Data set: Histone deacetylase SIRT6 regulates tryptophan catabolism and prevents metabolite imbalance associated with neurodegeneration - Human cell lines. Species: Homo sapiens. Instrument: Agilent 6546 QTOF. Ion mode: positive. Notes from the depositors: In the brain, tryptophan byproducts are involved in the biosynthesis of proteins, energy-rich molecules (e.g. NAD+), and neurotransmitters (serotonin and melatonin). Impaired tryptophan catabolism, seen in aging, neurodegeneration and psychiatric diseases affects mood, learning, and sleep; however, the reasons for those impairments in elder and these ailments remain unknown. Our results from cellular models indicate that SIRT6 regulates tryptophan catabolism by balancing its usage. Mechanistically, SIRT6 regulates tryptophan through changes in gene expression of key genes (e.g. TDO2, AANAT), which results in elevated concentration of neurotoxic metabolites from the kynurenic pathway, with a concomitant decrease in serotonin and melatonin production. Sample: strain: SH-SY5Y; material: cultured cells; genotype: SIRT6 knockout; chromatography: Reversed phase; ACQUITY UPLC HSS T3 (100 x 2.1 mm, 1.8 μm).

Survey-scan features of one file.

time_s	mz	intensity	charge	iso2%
919	448.290	3.9e5	1	-
929	644.493	1.8e5	1	9
932	600.467	3.0e5	1	8
932	605.422	1.7e5	1	9
934	556.441	4.1e5	1	6
935	561.396	2.9e5	1	7
937	512.415	5.7e5	1	6
938	517.370	4.0e5	1	6
938	540.446	1.4e5	1	8
939	473.344	6.8e5	1	5
939	468.389	5.8e5	1	6
939	496.420	2.7e5	1	6
940	429.318	1.1e6	1	5
940	424.362	4.1e5	1	4
942	385.292	6.5e5	1	4
942	408.368	4.6e5	1	4
942	380.336	3.2e5	1	4
942	452.394	2.9e5	1	6
953	341.266	5.7e5	1	3
953	297.240	4.0e5	1	-
953	364.341	3.4e5	1	4
968	658.509	2.5e5	1	-
969	663.464	1.5e5	-	-
970	614.483	3.8e5	-	-
973	417.297	6.7e5	1	4
973	570.457	5.6e5	-	-
973	440.373	4.9e5	1	5
973	373.271	4.8e5	1	4
973	461.323	2.3e5	1	6
973	412.341	1.9e5	1	5
975	526.431	7.4e5	1	9
977	482.404	8.0e5	1	-
978	438.378	6.0e5	-	-
978	378.357	4.1e5	-	-
978	444.337	3.9e5	1	3
978	423.387	1.6e5	1	6
979	619.438	2.4e5	1	9
982	575.412	3.8e5	1	7
982	571.460	1.8e5	-	-
984	531.386	5.5e5	1	6
984	554.461	1.6e5	1	-
985	487.360	9.5e5	1	6
985	510.435	3.3e5	1	7
987	443.334	1.5e6	-	-
987	399.308	1.1e6	1	4
987	355.281	7.0e5	-	-
987	422.383	6.3e5	-	-
987	394.352	5.1e5	-	-
987	466.409	3.9e5	-	-
987	350.326	1.6e5	1	-
987	439.381	1.6e5	-	-
990	915.760	1.4e5	1	20
999	413.265	2.8e5	1	-
1000	436.341	2.0e5	1	6
1017	628.498	1.4e5	1	9
1018	589.427	1.5e5	1	8
1019	584.472	2.1e5	1	8
1021	540.446	2.9e5	1	7
1021	545.401	2.1e5	1	7
1022	457.349	6.8e5	1	5
1022	413.323	4.8e5	1	4
1022	501.375	3.7e5	1	6
1022	369.297	3.1e5	1	4
1022	496.420	3.1e5	1	6
1022	452.394	2.5e5	1	5
1022	408.368	2.1e5	1	5
1028	101.071	3.9e5	-	-
1031	102.128	4.3e5	1	-
1033	612.503	2.1e5	1	10
1034	568.477	4.5e5	1	8
1034	466.409	1.8e5	1	-
1036	436.399	1.2e6	1	5
1036	480.425	9.2e5	1	5
1036	524.451	7.4e5	1	7
1036	708.510	5.4e5	1	13
1036	938.836	2.7e5	1	22
1036	864.763	2.0e5	1	-
1036	912.820	1.7e5	1	20
1036	74.096	1.7e5	1	-
1037	392.373	8.7e5	1	4
1043	122.096	1.5e5	1	5
1046	64.016	1.1e7	-	-
1046	80.948	1.5e5	-	-
1049	90.977	1.7e6	1	1
1049	226.951	4.7e5	1	-
1049	158.964	4.5e5	1	-
1049	64.035	4.4e5	-	-
1049	105.042	3.8e5	-	-
1049	65.019	3.1e5	-	-
1049	132.003	1.5e5	-	-
1054	118.086	4.3e6	1	1
1054	140.068	1.3e6	1	-
1054	156.042	8.5e5	1	8
1054	136.062	2.6e5	-	-
1054	829.482	1.8e5	1	-
1063	144.982	6.1e5	1	44
1064	147.076	3.4e5	1	-
1064	812.539	1.5e5	1	16
1064	330.072	1.4e5	1	7
1066	308.091	7.1e5	1	5
1066	790.558	3.4e5	1	14
1066	145.170	2.2e5	1	-
1067	64.026	2.9e5	-	-
1067	223.988	1.7e5	1	-
1069	117.138	1.9e5	-	-
1073	184.986	4.7e6	1	39
1073	143.959	6.8e5	1	40
1073	73.532	3.2e5	-	-
1073	99.969	2.7e5	-	-
1073	188.978	2.7e5	1	28
1073	140.996	2.1e5	1	38
1073	151.035	2.0e5	1	15
1074	90.507	8.1e6	-	-
1074	91.505	2.9e6	-	-
1074	111.020	2.3e6	-	-
1074	112.018	9.6e5	-	-
1074	91.008	5.8e5	-	-
1074	92.503	5.3e5	-	-
1074	69.994	4.3e5	-	-
1074	92.006	3.3e5	-	-
1074	111.521	2.6e5	-	-
1074	70.991	1.8e5	-	-
1074	124.964	1.5e5	-	-
1074	113.017	1.4e5	-	-
1074	93.503	1.4e5	-	-
1077	181.988	2.4e5	1	-
1077	815.920	1.8e5	2	-
1077	140.961	1.6e5	-	-
1078	89.008	6.3e5	-	-
1078	167.013	3.0e5	1	-
1078	61.007	2.7e5	-	-
1078	125.986	2.1e5	-	-
1079	81.520	1.0e6	-	-
1079	64.026	2.1e5	-	-
1091	657.234	2.3e5	1	8
1104	60.044	1.1e6	1	-
1155	88.509	3.5e5	-	-
1156	89.507	4.7e6	-	-
1157	68.993	1.9e5	-	-
1157	122.964	1.7e5	-	-
1160	110.020	5.1e5	-	-
1161	182.985	1.4e6	1	-
1161	141.958	9.0e5	1	-
1161	90.008	4.5e5	-	-
